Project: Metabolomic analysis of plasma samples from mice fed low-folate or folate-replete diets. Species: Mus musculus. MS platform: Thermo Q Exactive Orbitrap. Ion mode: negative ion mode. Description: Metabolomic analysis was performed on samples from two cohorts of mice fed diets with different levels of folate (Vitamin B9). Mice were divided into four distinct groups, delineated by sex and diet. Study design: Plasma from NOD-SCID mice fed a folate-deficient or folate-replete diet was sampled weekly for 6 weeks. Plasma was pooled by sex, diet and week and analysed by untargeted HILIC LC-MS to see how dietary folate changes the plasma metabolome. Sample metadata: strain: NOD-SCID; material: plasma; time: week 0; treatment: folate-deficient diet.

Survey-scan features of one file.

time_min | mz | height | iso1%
6.09 | 150.921 | 2.4e5 | -
6.09 | 332.122 | 2.0e5 | -
6.09 | 324.073 | 1.3e5 | -
6.09 | 352.052 | 1.3e5 | -
6.09 | 444.200 | 6.4e4 | -
6.09 | 128.072 | 6.1e4 | -
6.09 | 267.110 | 4.3e4 | -
6.09 | 470.190 | 4.2e4 | -
6.11 | 235.040 | 4.9e4 | -
6.13 | 330.070 | 2.8e5 | 14
6.13 | 136.101 | 1.4e5 | -
6.13 | 130.093 | 1.2e5 | -
6.13 | 215.068 | 7.8e4 | -
6.13 | 130.094 | 5.4e4 | -
6.13 | 219.078 | 4.1e4 | -
6.15 | 152.003 | 4.5e5 | -
6.15 | 130.082 | 1.3e5 | -
6.15 | 130.084 | 1.3e5 | -
6.15 | 122.073 | 9.3e4 | -
6.15 | 231.099 | 7.5e4 | -
6.15 | 130.048 | 5.8e4 | -
6.15 | 832.575 | 4.2e4 | -
6.17 | 125.900 | 3.3e5 | -
6.17 | 267.059 | 1.2e5 | -
6.17 | 384.153 | 1.1e5 | -
6.17 | 130.081 | 8.6e4 | -
6.17 | 74.025 | 7.7e4 | -
6.17 | 94.982 | 7.4e4 | -
6.17 | 253.218 | 5.3e4 | -
6.17 | 329.049 | 4.8e4 | -
6.17 | 130.126 | 4.7e4 | -
6.17 | 282.099 | 4.2e4 | -
6.19 | 178.072 | 3.0e5 | -
6.19 | 535.155 | 2.5e5 | 29
6.19 | 456.118 | 4.3e4 | -
6.19 | 769.318 | 4.0e4 | -
6.20 | 289.056 | 4.8e5 | 13
6.20 | 406.135 | 2.2e5 | 15
6.20 | 173.009 | 1.4e5 | -
6.20 | 557.138 | 1.4e5 | 27
6.20 | 543.140 | 1.1e5 | -
6.20 | 305.030 | 7.7e4 | -
6.20 | 157.013 | 7.6e4 | -
6.20 | 243.135 | 7.4e4 | -
6.20 | 166.062 | 5.3e4 | -
6.20 | 381.204 | 4.7e4 | -
6.20 | 674.219 | 4.4e4 | -
6.20 | 370.145 | 4.2e4 | -
6.20 | 293.070 | 4.1e4 | -
6.22 | 116.035 | 3.4e5 | -
6.22 | 230.115 | 2.8e5 | 11
6.22 | 478.162 | 2.1e5 | 21
6.22 | 268.071 | 1.7e5 | -
6.22 | 169.018 | 1.1e5 | -
6.22 | 154.062 | 1.1e5 | -
6.22 | 181.037 | 8.4e4 | -
6.22 | 351.057 | 6.3e4 | -
6.22 | 448.029 | 5.2e4 | -
6.22 | 225.088 | 4.7e4 | -
6.24 | 267.055 | 4.5e4 | -
6.24 | 110.072 | 4.3e4 | -
6.26 | 160.062 | 2.3e5 | -
6.26 | 449.025 | 1.9e5 | -
6.26 | 184.073 | 8.7e4 | -
6.26 | 293.972 | 6.4e4 | -
6.26 | 136.029 | 5.0e4 | -
6.26 | 285.006 | 4.3e4 | -
6.28 | 149.046 | 4.2e5 | -
6.28 | 217.083 | 1.8e5 | -
6.28 | 216.968 | 1.1e5 | -
6.28 | 128.030 | 8.1e4 | -
6.28 | 130.931 | 6.1e4 | -
6.28 | 120.039 | 5.0e4 | -
6.28 | 140.083 | 4.9e4 | -
6.28 | 206.972 | 4.5e4 | -
6.30 | 217.053 | 9.9e4 | -
6.32 | 418.099 | 1.2e5 | -
6.32 | 320.162 | 1.0e5 | -
6.32 | 203.071 | 1.0e5 | -
6.32 | 425.113 | 8.7e4 | -
6.32 | 347.147 | 8.6e4 | -
6.32 | 190.073 | 8.3e4 | -
6.32 | 348.023 | 6.5e4 | -
6.32 | 395.102 | 6.5e4 | -
6.32 | 133.051 | 6.2e4 | -
6.32 | 610.228 | 5.2e4 | -
6.32 | 213.114 | 5.0e4 | -
6.32 | 450.027 | 4.2e4 | -
6.34 | 396.117 | 2.5e5 | 14
6.34 | 493.146 | 1.6e5 | 27
6.34 | 159.093 | 1.1e5 | -
6.34 | 313.737 | 9.1e4 | -
6.34 | 271.083 | 8.4e4 | -
6.34 | 109.041 | 6.6e4 | -
6.34 | 206.838 | 6.6e4 | -
6.34 | 303.998 | 5.8e4 | -
6.34 | 218.967 | 5.5e4 | -
6.34 | 317.733 | 4.9e4 | -
6.34 | 319.152 | 4.7e4 | -
6.34 | 247.094 | 4.2e4 | -
6.36 | 217.836 | 3.2e5 | -
6.36 | 316.740 | 2.5e5 | -
6.36 | 297.769 | 2.3e5 | -
6.36 | 295.771 | 2.3e5 | -
6.36 | 315.735 | 1.4e5 | -
6.36 | 128.039 | 1.3e5 | -
6.36 | 306.769 | 1.1e5 | -
6.36 | 194.906 | 8.7e4 | -
6.36 | 100.041 | 7.0e4 | -
6.36 | 221.155 | 5.5e4 | -
6.36 | 299.767 | 5.3e4 | -
6.36 | 463.089 | 4.6e4 | -
6.36 | 318.997 | 4.5e4 | -
6.36 | 334.079 | 4.3e4 | -
6.36 | 113.061 | 4.2e4 | -
6.38 | 134.049 | 5.0e5 | -
6.38 | 226.802 | 3.6e5 | -
6.38 | 131.010 | 1.8e5 | -
6.38 | 304.771 | 1.3e5 | -
6.38 | 300.987 | 1.2e5 | -
6.38 | 318.738 | 1.1e5 | -
6.38 | 332.027 | 1.1e5 | -
6.38 | 203.091 | 1.0e5 | -
6.38 | 386.702 | 6.2e4 | -
6.38 | 822.581 | 4.9e4 | -
6.38 | 361.968 | 4.8e4 | -
6.38 | 411.128 | 4.8e4 | -
6.38 | 376.090 | 4.6e4 | -
6.38 | 299.069 | 4.5e4 | -
6.38 | 254.104 | 4.3e4 | -
6.40 | 224.804 | 5.0e5 | -
6.40 | 203.073 | 1.8e5 | -
6.40 | 176.057 | 1.6e5 | -
6.40 | 223.009 | 1.3e5 | -
6.40 | 153.054 | 9.1e4 | -
6.40 | 640.246 | 8.2e4 | -
6.40 | 228.799 | 7.3e4 | -
6.40 | 655.229 | 7.2e4 | -
6.40 | 203.159 | 6.5e4 | -
6.40 | 451.137 | 6.4e4 | -
6.40 | 580.180 | 6.1e4 | -
6.40 | 961.654 | 5.8e4 | -
6.40 | 756.560 | 5.4e4 | -
6.40 | 218.046 | 5.2e4 | -
6.40 | 156.067 | 4.9e4 | -
6.40 | 170.083 | 4.8e4 | -
6.40 | 437.015 | 4.8e4 | -
6.40 | 277.074 | 4.8e4 | -
6.40 | 225.934 | 4.7e4 | -
6.40 | 254.016 | 4.6e4 | -
6.40 | 241.109 | 4.6e4 | -
6.40 | 384.704 | 4.5e4 | -
6.40 | 157.077 | 4.3e4 | -
6.42 | 142.066 | 2.8e5 | -
6.42 | 150.040 | 1.9e5 | -
6.42 | 339.124 | 1.4e5 | -
6.42 | 415.175 | 1.2e5 | -
6.42 | 253.020 | 9.1e4 | -
6.42 | 156.054 | 8.9e4 | -
6.42 | 465.305 | 8.3e4 | -
6.42 | 162.078 | 8.2e4 | -
6.42 | 257.078 | 5.9e4 | -
6.42 | 762.514 | 5.9e4 | -
6.42 | 130.066 | 5.1e4 | -
6.42 | 405.975 | 5.0e4 | -
6.42 | 236.950 | 4.7e4 | -
6.42 | 142.982 | 4.3e4 | -
6.44 | 354.108 | 4.6e5 | 18
6.44 | 279.060 | 2.4e5 | -
6.44 | 407.173 | 1.7e5 | 36
6.44 | 150.018 | 1.7e5 | -
6.44 | 320.063 | 1.4e5 | -
6.44 | 142.999 | 1.3e5 | -
6.44 | 129.033 | 9.2e4 | -
6.44 | 127.998 | 6.7e4 | -
6.44 | 333.120 | 6.4e4 | -
6.44 | 112.023 | 6.1e4 | -
6.44 | 128.042 | 5.5e4 | -
6.44 | 671.468 | 4.7e4 | -
6.44 | 281.151 | 4.3e4 | -
6.44 | 328.156 | 4.0e4 | -
6.46 | 265.120 | 3.3e5 | 16
6.46 | 330.997 | 1.7e5 | -
6.46 | 204.081 | 1.6e5 | -
6.46 | 159.093 | 1.2e5 | -
6.46 | 241.039 | 1.2e5 | -
6.46 | 379.979 | 1.0e5 | -
6.46 | 303.001 | 9.4e4 | -
6.46 | 818.257 | 7.2e4 | 61
6.46 | 374.116 | 7.0e4 | -
6.46 | 106.041 | 6.8e4 | -
6.46 | 121.041 | 6.7e4 | -
6.46 | 403.045 | 6.6e4 | -
6.46 | 455.026 | 6.5e4 | -
6.46 | 960.651 | 6.3e4 | -
6.46 | 351.040 | 6.2e4 | -
6.46 | 186.056 | 5.4e4 | -
6.46 | 185.119 | 4.5e4 | -
6.46 | 461.161 | 4.3e4 | -
6.46 | 370.082 | 4.3e4 | -
6.46 | 988.681 | 4.2e4 | -
6.46 | 280.087 | 4.1e4 | -
6.46 | 219.171 | 4.0e4 | -
6.48 | 414.171 | 5.3e5 | -
6.48 | 203.075 | 1.9e5 | -
6.48 | 445.130 | 1.1e5 | -
6.48 | 324.073 | 9.8e4 | -
6.50 | 136.863 | 3.2e5 | -
6.50 | 265.057 | 1.3e5 | -
6.50 | 253.050 | 1.2e5 | -
6.50 | 265.094 | 1.1e5 | -
6.50 | 352.108 | 7.9e4 | -
6.50 | 265.148 | 6.7e4 | -
6.50 | 203.542 | 6.6e4 | -
6.50 | 338.053 | 6.4e4 | -
6.50 | 203.160 | 5.3e4 | -
6.50 | 337.143 | 4.3e4 | -
6.52 | 138.860 | 5.9e4 | -
6.52 | 316.111 | 5.0e4 | -
6.52 | 484.994 | 4.3e4 | -
6.52 | 194.119 | 4.1e4 | -
6.52 | 862.559 | 4.0e4 | -
6.54 | 173.540 | 1.4e5 | -
6.54 | 340.131 | 1.0e5 | -
6.54 | 392.127 | 8.1e4 | -
6.54 | 411.090 | 6.4e4 | -
6.54 | 137.025 | 5.5e4 | -
6.54 | 349.126 | 5.2e4 | -
6.54 | 208.935 | 4.0e4 | -
6.56 | 136.041 | 2.9e5 | -
6.56 | 310.097 | 1.3e5 | -
6.56 | 362.113 | 5.0e4 | -
6.56 | 281.032 | 4.2e4 | -
6.57 | 206.046 | 2.4e5 | 13
6.57 | 328.024 | 8.0e4 | -
6.57 | 434.118 | 7.4e4 | -
6.57 | 189.089 | 5.3e4 | -
6.57 | 259.921 | 4.3e4 | -
6.57 | 337.899 | 4.2e4 | -
6.59 | 322.010 | 1.6e5 | -
6.59 | 182.013 | 1.2e5 | -
6.59 | 154.051 | 1.0e5 | -
6.59 | 136.992 | 5.3e4 | -
6.63 | 433.115 | 3.0e5 | -
6.63 | 242.889 | 1.0e5 | -
6.63 | 185.057 | 7.1e4 | -
6.63 | 169.062 | 6.4e4 | -
6.63 | 127.052 | 6.2e4 | -
6.63 | 265.050 | 5.8e4 | -
6.63 | 155.947 | 4.6e4 | -
6.65 | 201.114 | 2.6e5 | -
6.65 | 240.891 | 1.6e5 | -
6.65 | 142.051 | 6.8e4 | -
6.65 | 361.038 | 6.6e4 | -
6.65 | 125.072 | 4.3e4 | -
6.67 | 285.800 | 1.2e5 | -
6.67 | 142.992 | 9.8e4 | -
6.67 | 343.993 | 7.0e4 | -
6.67 | 298.761 | 6.9e4 | -
6.67 | 121.051 | 4.9e4 | -
6.67 | 395.974 | 4.9e4 | -
6.67 | 439.016 | 4.2e4 | -
6.69 | 126.020 | 5.3e5 | 6
6.69 | 194.058 | 1.2e5 | -
6.69 | 82.030 | 8.4e4 | -
6.69 | 159.078 | 7.7e4 | -
6.69 | 145.062 | 7.1e4 | -
6.69 | 383.699 | 5.7e4 | -
6.69 | 150.068 | 5.6e4 | -
6.69 | 336.058 | 4.7e4 | -
6.69 | 497.127 | 4.1e4 | -
6.71 | 317.996 | 9.9e4 | -
6.73 | 180.053 | 7.6e4 | -
6.73 | 340.105 | 6.8e4 | -
6.73 | 264.061 | 5.0e4 | -
6.73 | 183.030 | 4.6e4 | -
6.73 | 192.034 | 4.3e4 | -
6.73 | 141.067 | 4.0e4 | -
6.75 | 249.008 | 1.4e5 | -
6.75 | 303.766 | 6.9e4 | -
6.75 | 294.102 | 6.6e4 | -
6.75 | 313.152 | 6.3e4 | -
6.77 | 105.936 | 4.5e5 | -
6.77 | 187.867 | 7.8e4 | -
6.77 | 277.074 | 7.4e4 | -
6.77 | 299.990 | 7.0e4 | -
6.77 | 116.929 | 5.6e4 | -
6.79 | 376.935 | 1.3e5 | -
6.79 | 305.071 | 1.1e5 | -
6.79 | 124.987 | 1.1e5 | -
6.79 | 163.053 | 5.5e4 | -
6.79 | 377.144 | 5.4e4 | -
6.79 | 124.985 | 4.4e4 | -
6.79 | 301.006 | 4.2e4 | -
6.81 | 308.078 | 4.7e5 | 15
6.81 | 294.766 | 3.0e5 | -
6.81 | 292.768 | 2.0e5 | -
6.81 | 222.013 | 1.1e5 | -
6.81 | 130.051 | 1.0e5 | -
6.81 | 378.964 | 6.4e4 | -
6.81 | 312.732 | 5.7e4 | -
6.81 | 125.028 | 5.6e4 | -
6.81 | 301.768 | 4.2e4 | -
6.83 | 223.028 | 3.4e5 | -
6.83 | 125.991 | 1.6e5 | -
6.83 | 113.025 | 1.4e5 | -
6.83 | 345.013 | 1.3e5 | -
6.83 | 367.038 | 1.3e5 | -
6.83 | 79.957 | 1.2e5 | -
6.83 | 298.957 | 1.0e5 | -
6.83 | 116.035 | 9.4e4 | -
6.83 | 225.036 | 8.8e4 | -
6.83 | 217.053 | 7.9e4 | -
6.83 | 287.798 | 5.6e4 | -
6.83 | 199.038 | 5.2e4 | -
6.83 | 896.601 | 4.3e4 | -
6.83 | 317.019 | 4.1e4 | -
6.83 | 202.120 | 4.1e4 | -
6.85 | 632.176 | 3.6e5 | -
6.85 | 327.130 | 3.1e5 | 12
6.85 | 291.090 | 2.6e5 | 16
6.85 | 101.024 | 2.2e5 | -
6.85 | 185.043 | 2.0e5 | -
6.85 | 199.098 | 9.8e4 | -
6.85 | 267.035 | 8.9e4 | -
6.85 | 202.969 | 6.3e4 | -
6.85 | 160.992 | 5.6e4 | -
6.85 | 335.116 | 5.5e4 | -
6.85 | 385.697 | 4.2e4 | -
6.85 | 112.052 | 4.1e4 | -
6.87 | 223.009 | 4.4e5 | -
6.87 | 173.057 | 3.3e5 | -
6.87 | 300.987 | 2.8e5 | 14
6.87 | 246.067 | 1.8e5 | -
6.87 | 295.140 | 1.1e5 | -
6.87 | 234.934 | 1.1e5 | -
6.87 | 387.078 | 8.8e4 | -
6.87 | 145.051 | 7.4e4 | -
6.87 | 225.969 | 7.1e4 | -
6.87 | 290.093 | 7.1e4 | -
6.87 | 222.890 | 5.7e4 | -
6.87 | 318.001 | 4.5e4 | -
6.89 | 146.082 | 3.1e5 | -
6.89 | 296.764 | 1.9e5 | -
6.89 | 318.997 | 1.5e5 | -
6.89 | 124.995 | 9.5e4 | -
6.89 | 158.083 | 4.7e4 | -
6.89 | 289.018 | 4.6e4 | -
6.89 | 373.078 | 4.3e4 | -
6.91 | 93.046 | 4.5e5 | 7
6.91 | 369.061 | 3.5e5 | 16
6.91 | 167.035 | 1.6e5 | -
6.91 | 203.068 | 1.1e5 | -
6.91 | 236.932 | 8.5e4 | -
6.91 | 179.002 | 7.8e4 | -
6.91 | 159.018 | 5.3e4 | -
6.91 | 342.099 | 4.1e4 | -
6.93 | 278.125 | 1.1e5 | -
6.93 | 283.802 | 8.3e4 | -
6.93 | 869.412 | 7.6e4 | -
6.93 | 307.085 | 4.9e4 | -
6.95 | 207.830 | 2.8e5 | -
6.95 | 209.828 | 5.7e4 | -
6.95 | 185.022 | 5.2e4 | -
6.95 | 231.088 | 4.5e4 | -
6.97 | 216.099 | 4.1e5 | 10
6.97 | 102.020 | 1.5e5 | -
6.97 | 183.041 | 5.0e4 | -
6.97 | 305.037 | 4.8e4 | -
6.99 | 265.044 | 2.4e5 | 12
6.99 | 173.093 | 1.3e5 | -
6.99 | 569.166 | 5.3e4 | -
6.99 | 222.099 | 4.5e4 | -
6.99 | 244.060 | 4.4e4 | -
6.99 | 340.961 | 4.3e4 | -
7.01 | 162.961 | 5.0e4 | -
7.01 | 331.996 | 4.0e4 | -
7.03 | 102.056 | 2.3e5 | -
7.05 | 155.047 | 3.8e5 | -
7.05 | 173.958 | 1.9e5 | 17
7.05 | 189.077 | 1.6e5 | -
7.05 | 174.955 | 1.2e5 | -
7.05 | 155.947 | 8.5e4 | -
7.05 | 89.026 | 5.1e4 | -
7.07 | 376.072 | 1.7e5 | 25
7.07 | 230.104 | 1.5e5 | 15
7.07 | 161.009 | 8.9e4 | -
7.09 | 179.056 | 1.7e5 | -
7.09 | 285.062 | 1.0e5 | -
7.09 | 287.041 | 5.4e4 | -
7.09 | 358.881 | 5.1e4 | -
7.09 | 315.097 | 4.8e4 | -
7.09 | 221.067 | 4.2e4 | -
7.11 | 424.185 | 4.7e4 | -
7.13 | 128.072 | 2.5e5 | -
7.13 | 868.550 | 2.4e5 | -
7.13 | 215.068 | 2.4e5 | -
7.13 | 233.078 | 1.3e5 | -
7.13 | 143.046 | 1.2e5 | -
7.13 | 180.034 | 6.6e4 | -
